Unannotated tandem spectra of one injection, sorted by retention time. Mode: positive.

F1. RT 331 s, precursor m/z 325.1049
72.0809: I = 82
81.0699: I = 100
85.0705: I = 74
95.0857: I = 86
173.1315: I = 73
216.1796: I = 89

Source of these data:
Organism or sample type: Mus musculus
Mass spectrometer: Q Exactive
Study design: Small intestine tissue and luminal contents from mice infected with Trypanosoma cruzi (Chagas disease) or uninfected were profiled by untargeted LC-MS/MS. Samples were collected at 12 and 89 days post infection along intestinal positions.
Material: small intestine tissue
Treatment: Trypanosoma cruzi infection
Method: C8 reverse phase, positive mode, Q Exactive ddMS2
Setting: jejunum
Time: 89 days post infection
Health: Chagas disease
Distance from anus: 25 cm
Data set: Mice GIMap Small-Intestine Positive
